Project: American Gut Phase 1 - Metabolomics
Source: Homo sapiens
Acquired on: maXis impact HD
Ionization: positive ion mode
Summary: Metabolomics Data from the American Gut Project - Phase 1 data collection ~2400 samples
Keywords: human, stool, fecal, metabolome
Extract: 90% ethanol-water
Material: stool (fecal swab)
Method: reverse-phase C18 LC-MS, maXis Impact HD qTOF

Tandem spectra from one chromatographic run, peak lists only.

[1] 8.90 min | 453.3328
80.9711 : 65
98.9827 : 999
99.9851 : 63
116.9903 : 146
147.0410 : 111
158.1223 : 48
187.0123 : 98
187.0371 : 493
188.0365 : 106
202.1100 : 73
213.1971 : 81
223.0757 : 63
225.0325 : 58
263.2315 : 68
267.1674 : 239
275.1613 : 40
285.1889 : 126
289.1530 : 81
313.2757 : 55
434.0221 : 45
435.3644 : 60
436.3604 : 108
436.4130 : 55
437.3698 : 53
450.3844 : 73
451.2629 : 43
451.3080 : 55
453.3332 : 506

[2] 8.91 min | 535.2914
81.0670 : 95
98.9843 : 333
99.0795 : 101
101.0780 : 95
121.1025 : 83
173.1234 : 107
177.1139 : 92
198.9072 : 366
225.0462 : 110
262.7135 : 95
281.3007 : 161
282.1977 : 104
282.2812 : 999
309.1028 : 86
333.1870 : 80
353.2344 : 74
365.1728 : 89
421.2317 : 113
453.2502 : 125
477.2895 : 202
478.2970 : 158
479.3360 : 110
495.3163 : 74
499.2679 : 259
499.4492 : 89
532.3086 : 110
533.3758 : 211
533.5978 : 107

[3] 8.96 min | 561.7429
90.9760 : 32
99.0789 : 50
117.0872 : 34
124.0850 : 188
157.1174 : 36
175.1314 : 38
186.1252 : 70
240.8313 : 30
281.2947 : 168
282.2781 : 839
299.3076 : 250
302.2039 : 53
309.3266 : 168
310.3103 : 999
327.3333 : 87
389.2630 : 30
429.2975 : 37
559.3878 : 193
559.4778 : 92
559.9134 : 30

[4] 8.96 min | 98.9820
80.9720 : 23
88.0040 : 26
98.9836 : 999

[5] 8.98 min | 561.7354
118.0933 : 52
124.0861 : 215
175.1327 : 80
185.1570 : 46
186.1195 : 80
267.1864 : 35
273.1831 : 32
281.2524 : 48
281.2924 : 165
282.2789 : 999
283.2651 : 80
299.3058 : 54
309.3285 : 262
310.2745 : 43
310.3114 : 937
327.3409 : 195
464.3681 : 30
487.3371 : 61
558.7715 : 30
559.3771 : 187
559.4651 : 48
559.8461 : 48

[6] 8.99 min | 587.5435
81.0692 : 115
87.0431 : 57
89.0594 : 64
101.0850 : 49
102.0599 : 60
166.0951 : 53
180.1806 : 72
199.1340 : 64
200.1378 : 49
231.9212 : 60
235.1886 : 96
261.1660 : 60
293.7033 : 51
306.3404 : 66
349.2658 : 49
349.3541 : 72
373.0876 : 68
389.2545 : 53
409.3049 : 51
524.3416 : 89
533.5073 : 51
566.2961 : 53
584.4241 : 113
584.9215 : 127
585.3650 : 108
585.4614 : 121
585.7361 : 51
587.5493 : 999

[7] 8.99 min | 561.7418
117.0900 : 92
124.0592 : 37
124.0861 : 205
125.0822 : 56
175.1311 : 56
233.1739 : 33
248.1663 : 34
265.2489 : 34
281.2926 : 56
282.2793 : 999
283.2824 : 41
299.3086 : 168
309.2905 : 38
309.3294 : 216
310.3095 : 869
311.3016 : 64
327.3364 : 127
559.3781 : 134

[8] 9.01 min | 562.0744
87.0449 : 31
117.0875 : 89
124.0841 : 38
233.1780 : 32
244.1741 : 34
281.2949 : 138
282.2260 : 44
282.2798 : 786
283.2823 : 193
299.3001 : 112
309.3260 : 179
310.3097 : 999
311.3096 : 203
327.3391 : 192
559.3772 : 127
559.4767 : 70
560.3882 : 72

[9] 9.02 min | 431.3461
98.9828 : 999
116.9924 : 46
137.0570 : 36
165.0529 : 52
167.0709 : 171
179.0723 : 38
267.1734 : 68
429.2824 : 84
429.3256 : 47
431.3506 : 288

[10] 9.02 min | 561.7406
124.0859 : 315
175.0585 : 33
244.1632 : 36
281.2955 : 124
282.2775 : 999
283.2801 : 44
299.3048 : 183
309.3260 : 178
310.3097 : 786
311.3120 : 59
327.3371 : 122
559.3740 : 154

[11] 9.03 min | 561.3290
117.0903 : 144
124.0849 : 126
125.0750 : 43
125.0891 : 71
126.0947 : 40
175.1288 : 44
186.1230 : 87
195.1501 : 35
265.2417 : 35
265.2550 : 44
281.2943 : 133
282.2797 : 841
299.3004 : 59
303.8611 : 37
308.2986 : 39
309.3216 : 88
310.3086 : 999
311.3079 : 46
327.3386 : 88
387.2376 : 35
389.2589 : 65
515.3201 : 53
547.5431 : 32
549.1382 : 33
559.3306 : 45
559.3807 : 234
559.4725 : 69
559.5033 : 59

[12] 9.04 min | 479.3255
98.9837 : 999
116.9939 : 104
267.1702 : 167
435.3616 : 134
436.3678 : 78
437.3523 : 35
479.3268 : 93

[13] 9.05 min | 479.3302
98.9835 : 999
267.1734 : 109
282.2784 : 31
435.3575 : 122
436.3574 : 53

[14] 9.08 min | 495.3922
98.9825 : 999
116.9931 : 53
267.1695 : 148
435.3627 : 254
436.3679 : 84
457.3438 : 96

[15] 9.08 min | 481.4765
87.0413 : 257
98.9848 : 140
117.0899 : 80
127.1436 : 144
190.0368 : 77
198.1765 : 107
226.0956 : 84
226.2174 : 652
227.2321 : 90
233.1724 : 84
253.2579 : 84
267.1433 : 70
270.2137 : 97
282.2775 : 307
283.0302 : 84
284.1738 : 67
299.3123 : 80
308.2893 : 84
310.3525 : 144
311.1268 : 114
311.1496 : 117
313.2776 : 184
330.1681 : 67
366.1735 : 67
479.2563 : 80
479.3202 : 999
479.4557 : 63
479.5394 : 84

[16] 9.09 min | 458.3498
203.1694 : 48
223.1123 : 74
238.9795 : 42
269.1936 : 37
289.1496 : 99
290.1104 : 55
290.1533 : 37
290.1974 : 85
335.2519 : 48
400.2807 : 90
404.2022 : 44
421.3817 : 78
441.3333 : 46
454.8707 : 44
455.3322 : 134
455.9370 : 44
456.2540 : 42
458.3479 : 999

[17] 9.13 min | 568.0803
117.0908 : 63
175.1275 : 70
265.2558 : 49
281.2932 : 142
282.2796 : 984
283.2787 : 77
284.2798 : 59
299.3053 : 211
300.3049 : 63
309.3293 : 130
310.3100 : 999
311.3101 : 215
312.3121 : 47
327.3373 : 172
328.3387 : 54
547.5564 : 39
565.3320 : 39
565.5651 : 899
566.5706 : 458

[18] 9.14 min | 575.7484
83.0901 : 99
88.0414 : 99
97.0989 : 94
101.0597 : 86
101.0957 : 144
107.0835 : 97
108.0879 : 221
117.0895 : 999
135.1020 : 99
146.1096 : 193
157.1283 : 116
175.1322 : 616
186.1228 : 687
215.1431 : 406
233.1744 : 582
236.9192 : 88
244.1304 : 91
257.1773 : 94
273.1880 : 91
294.1618 : 99
296.2927 : 88
389.2504 : 102
457.3327 : 110
465.2666 : 102
483.3443 : 94
501.5022 : 88
561.4775 : 108
573.3605 : 265

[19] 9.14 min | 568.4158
117.0908 : 136
132.1040 : 30
175.1365 : 36
233.1759 : 35
281.2951 : 174
282.2780 : 999
283.2803 : 245
284.2844 : 38
299.3064 : 244
300.3009 : 44
309.3248 : 242
310.3119 : 777
311.3145 : 239
327.3372 : 190
328.3439 : 37
565.5667 : 986
566.5710 : 397

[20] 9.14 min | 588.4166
81.0275 : 442
89.0596 : 457
103.0738 : 400
116.9932 : 471
117.0757 : 400
118.0982 : 571
157.0527 : 557
175.1307 : 985
199.1774 : 442
233.1837 : 699
244.1760 : 471
273.1827 : 999
309.3272 : 857
311.2961 : 642
348.2682 : 457
373.2751 : 442
399.1220 : 500
457.3283 : 485
516.8430 : 871
547.3812 : 442
563.3762 : 628
572.4761 : 528
573.4312 : 471
575.4146 : 471
584.9347 : 699
585.4142 : 757
586.4073 : 757
588.4111 : 785

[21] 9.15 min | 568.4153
117.0897 : 101
160.0889 : 36
175.1315 : 107
233.1746 : 39
258.0063 : 30
265.2517 : 68
281.2567 : 32
281.2979 : 141
282.2780 : 860
283.2804 : 269
284.2811 : 66
299.3061 : 161
300.3072 : 74
309.3235 : 143
310.3109 : 930
311.3142 : 349
312.3197 : 55
327.3346 : 226
328.3386 : 50
565.5676 : 999
566.4910 : 61
566.5188 : 58
566.5703 : 463

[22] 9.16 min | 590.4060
98.9827 : 132
99.0774 : 82
117.0906 : 183
140.0663 : 138
166.0893 : 121
175.1358 : 73
182.9253 : 76
184.0339 : 98
187.1730 : 73
197.1201 : 76
214.1432 : 129
215.1468 : 87
244.1650 : 82
273.1890 : 138
302.2160 : 70
310.3135 : 312
327.3372 : 73
338.3418 : 160
382.9433 : 68
389.3300 : 84
408.2569 : 79
586.9924 : 113
587.2982 : 70
587.4303 : 236
587.5479 : 999
588.5063 : 197
588.5594 : 335
590.4030 : 698

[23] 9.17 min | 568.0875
115.0774 : 32
117.0894 : 168
146.1110 : 47
169.0231 : 30
175.1342 : 129
204.1534 : 32
233.1770 : 56
265.2485 : 71
281.2958 : 145
282.2795 : 992
283.2829 : 186
284.2816 : 40
291.2035 : 45
299.3059 : 188
300.3059 : 82
308.2941 : 33
309.3247 : 137
310.3094 : 962
311.3122 : 329
312.3308 : 39
327.3358 : 232
328.2180 : 38
328.3439 : 79
565.5676 : 999
566.5692 : 470

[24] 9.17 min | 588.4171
82.0401 : 353
117.0907 : 668
119.0969 : 240
150.1304 : 300
153.0659 : 240
175.1330 : 826
186.1236 : 999
188.9014 : 233
233.1857 : 270
245.1644 : 248
267.1748 : 466
302.2086 : 263
329.1943 : 240
334.2466 : 436
371.7105 : 218
419.2354 : 270
429.2800 : 316
447.2952 : 225
512.2923 : 248
513.3540 : 293
565.3836 : 233
573.4828 : 225
573.5255 : 240
583.0741 : 225
585.4275 : 278
585.5635 : 218
585.9034 : 383
586.3893 : 240

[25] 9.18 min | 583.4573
81.0287 : 165
115.0716 : 160
117.0904 : 172
157.1024 : 88
175.1309 : 215
181.1225 : 88
186.1274 : 143
190.9046 : 86
215.1456 : 387
233.1779 : 177
244.1621 : 160
265.2477 : 139
273.1963 : 98
283.2593 : 220
291.2215 : 93
294.2088 : 81
306.1457 : 81
310.3057 : 103
344.2454 : 91
361.3648 : 105
381.7944 : 86
428.2758 : 88
429.2794 : 96
495.3147 : 79
537.9681 : 86
581.2806 : 108
581.4045 : 93
583.4493 : 999

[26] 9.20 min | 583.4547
81.0304 : 88
117.0885 : 550
143.0805 : 60
175.1321 : 94
186.1234 : 88
188.9046 : 55
209.1910 : 63
215.1469 : 145
233.1722 : 105
234.1762 : 79
244.1674 : 145
247.8320 : 57
251.2294 : 55
273.1911 : 117
280.2748 : 64
283.2672 : 57
284.8868 : 66
302.2047 : 84
313.2101 : 82
329.0579 : 58
360.7620 : 94
371.2448 : 97
389.2333 : 58
457.3182 : 57
581.1342 : 69
581.2480 : 60
581.5322 : 72
583.4561 : 999

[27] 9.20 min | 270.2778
103.0412 : 88
141.1622 : 74
197.0753 : 109
239.1572 : 50
270.2758 : 999

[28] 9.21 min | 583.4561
81.0299 : 69
117.0933 : 79
138.1093 : 55
175.1293 : 300
177.1185 : 64
186.1252 : 203
196.1366 : 47
205.1013 : 56
226.0491 : 49
273.1852 : 91
282.2802 : 47
283.2626 : 64
293.7052 : 46
299.2309 : 50
325.3177 : 50
400.2670 : 52
455.3628 : 49
458.3136 : 53
558.0094 : 52
580.2359 : 55
580.3841 : 47
580.5929 : 46
581.2905 : 58
583.4573 : 999

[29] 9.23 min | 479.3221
98.9831 : 999
116.9945 : 139
267.1701 : 121
435.3600 : 113
436.3673 : 46
479.3236 : 164

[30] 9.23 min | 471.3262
97.0622 : 68
97.1023 : 57
98.9813 : 44
171.1379 : 125
239.1097 : 99
241.1466 : 70
249.1795 : 83
265.0758 : 49
291.1873 : 78
325.1259 : 81
341.2859 : 65
363.1705 : 57
367.3622 : 86
402.4041 : 42
423.8086 : 49
424.3377 : 42
427.2581 : 42
455.3826 : 52
455.4651 : 78
468.3560 : 49
468.5255 : 60
469.3002 : 81
469.3314 : 47
469.5369 : 60
471.3309 : 999

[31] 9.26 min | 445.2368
95.0811 : 59
111.0692 : 57
121.1031 : 34
139.0767 : 40
175.1339 : 57
220.0794 : 45
251.1302 : 93
285.0165 : 53
291.1645 : 38
324.9823 : 45
372.2274 : 38
387.2228 : 73
399.2453 : 111
428.3532 : 63
435.2102 : 81
440.4449 : 44
442.4232 : 42
443.3331 : 752
445.2419 : 999

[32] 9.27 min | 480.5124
77.0082 : 86
87.0460 : 118
98.9828 : 999
99.9833 : 114
100.9867 : 243
116.9957 : 310
215.1844 : 102
223.1797 : 82
242.2480 : 110
267.1723 : 90
267.9041 : 71
268.1729 : 161
272.8232 : 192
281.2975 : 114
284.2505 : 106
300.0664 : 86
311.1345 : 172
332.2212 : 82
437.3442 : 71
437.3752 : 78
439.8141 : 118
465.3958 : 94
478.4284 : 137
478.5065 : 63
480.5064 : 772

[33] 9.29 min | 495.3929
98.9832 : 999
116.9932 : 81
267.1718 : 206
435.3591 : 299
436.3680 : 72
457.3447 : 63

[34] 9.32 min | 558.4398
87.0437 : 230
88.0484 : 83
97.0957 : 59
98.9852 : 278
119.0591 : 55
124.0844 : 999
125.0884 : 221
133.0844 : 57
171.1373 : 55
190.8951 : 53
203.1290 : 138
237.2250 : 53
255.1618 : 64
279.2343 : 59
312.2787 : 57
382.7615 : 57
435.3902 : 57
452.6871 : 75
458.2792 : 55
522.5127 : 57
538.5139 : 72
539.1322 : 57
539.4324 : 77
540.3367 : 66
555.4009 : 70
556.3660 : 287
556.4610 : 129
556.5289 : 270

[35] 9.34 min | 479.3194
98.9834 : 999
116.9939 : 48
267.1742 : 130
285.1833 : 30
435.3561 : 148
436.3669 : 84
477.2841 : 30
479.3212 : 210

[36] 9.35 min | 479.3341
98.9831 : 999
116.9923 : 73
267.1714 : 103
435.3595 : 92
436.3624 : 80

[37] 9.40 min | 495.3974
98.9829 : 999
116.9936 : 65
267.1705 : 114
268.1718 : 40
435.3579 : 179
436.3665 : 55
457.3383 : 50

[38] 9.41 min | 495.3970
98.9833 : 999
116.9935 : 75
267.1704 : 188
435.3618 : 260
436.3697 : 84
457.3399 : 83
493.4977 : 31

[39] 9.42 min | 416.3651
80.9461 : 70
99.0745 : 67
103.0351 : 50
150.0680 : 181
151.0721 : 498
162.0631 : 90
163.1460 : 82
165.0918 : 102
189.1335 : 105
190.9077 : 84
191.0905 : 79
191.1045 : 84
192.1094 : 61
205.1180 : 67
220.1356 : 67
254.1244 : 50
271.1322 : 73
329.2383 : 73
413.2807 : 52
413.3304 : 61
414.2853 : 58
414.3781 : 55
416.3672 : 999

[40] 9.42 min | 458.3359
117.0920 : 999
139.1498 : 547
142.1270 : 571
147.1145 : 690
152.9984 : 500
171.0165 : 595
198.1809 : 595
208.0614 : 476
311.1331 : 404
349.1968 : 761
353.2246 : 428
355.7322 : 500
438.2888 : 452
455.3178 : 785
456.0669 : 761

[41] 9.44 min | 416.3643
80.9450 : 80
93.0668 : 65
99.0347 : 57
123.0817 : 88
136.0507 : 100
137.0590 : 97
150.0673 : 268
151.0729 : 427
152.0784 : 57
173.0967 : 63
177.0975 : 65
185.1152 : 97
187.1208 : 63
190.9043 : 91
191.1095 : 131
191.1309 : 83
251.0930 : 46
256.1427 : 74
295.2864 : 94
369.1986 : 54
391.9543 : 60
397.3312 : 46
414.3070 : 114
416.3662 : 999

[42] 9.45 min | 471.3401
111.1166 : 648
251.0495 : 783
268.3074 : 783
293.1989 : 540
299.2625 : 594
301.2683 : 432
429.2531 : 810
435.3602 : 486
467.9189 : 513
468.5406 : 459
469.2125 : 999
469.2954 : 972

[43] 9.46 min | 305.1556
121.0971 : 96
236.8869 : 43
305.1548 : 999

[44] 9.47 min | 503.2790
97.0991 : 55
117.0878 : 53
185.1972 : 77
205.0000 : 40
313.2204 : 64
337.2259 : 46
399.2346 : 64
425.2835 : 55
457.2721 : 77
458.3582 : 62
459.4067 : 68
500.3244 : 44
501.2819 : 35
501.3403 : 110
503.2834 : 999

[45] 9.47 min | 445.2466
133.0997 : 44
217.0999 : 64
327.2545 : 44
359.0331 : 69
399.2370 : 208
400.2572 : 55
429.3382 : 69
443.2993 : 221
443.3338 : 474
445.2410 : 999

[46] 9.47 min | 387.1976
81.0685 : 61
86.0558 : 71
89.0567 : 66
97.0619 : 145
124.1189 : 66
139.0220 : 66
176.1474 : 84
199.1599 : 81
205.1965 : 79
233.1980 : 46
265.1639 : 66
283.1537 : 150
284.8532 : 64
291.2955 : 58
295.0106 : 58
341.1910 : 48
343.8321 : 53
371.2657 : 46
385.2140 : 53
385.2587 : 519
385.3481 : 69
387.1997 : 999

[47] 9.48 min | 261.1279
107.0471 : 77
123.1068 : 75
232.0354 : 88
261.1296 : 999

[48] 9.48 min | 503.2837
157.0680 : 61
171.1178 : 59
254.2506 : 41
266.1495 : 43
277.2876 : 39
284.2679 : 53
383.2495 : 41
444.3923 : 61
457.2870 : 77
458.2879 : 79
459.3546 : 43
469.4745 : 59
501.3436 : 100
501.5275 : 37
503.2835 : 999

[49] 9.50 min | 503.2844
97.1008 : 54
177.0855 : 73
251.0682 : 57
264.2685 : 94
267.1693 : 54
268.3005 : 57
354.8180 : 43
359.1999 : 54
360.2082 : 70
459.3492 : 178
490.5212 : 67
500.4701 : 48
501.3462 : 100
501.3944 : 67
501.5136 : 83
503.2855 : 999

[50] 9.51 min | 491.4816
98.9834 : 999
109.0996 : 70
116.9930 : 131
139.1143 : 91
141.1631 : 85
198.1154 : 70
226.1861 : 73
249.1447 : 116
260.8637 : 100
267.1716 : 268
268.1736 : 64
286.1743 : 64
316.2810 : 73
375.2557 : 61
399.3761 : 85
435.3585 : 286
436.3641 : 100
444.2469 : 107
453.3332 : 55
453.7760 : 70
478.2568 : 94
488.3137 : 70
488.3634 : 58
488.4328 : 58
488.5653 : 94
489.3352 : 320
489.4743 : 88
491.4827 : 819

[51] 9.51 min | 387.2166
80.9454 : 110
109.0700 : 145
151.0192 : 90
191.1804 : 125
205.1929 : 100
261.2464 : 170
283.1277 : 105
295.1818 : 135
303.1765 : 105
305.3144 : 145
339.3301 : 125
340.3449 : 80
341.1585 : 105
341.1967 : 185
341.3647 : 105
343.1988 : 135
370.2649 : 125
385.2503 : 999
385.3011 : 310
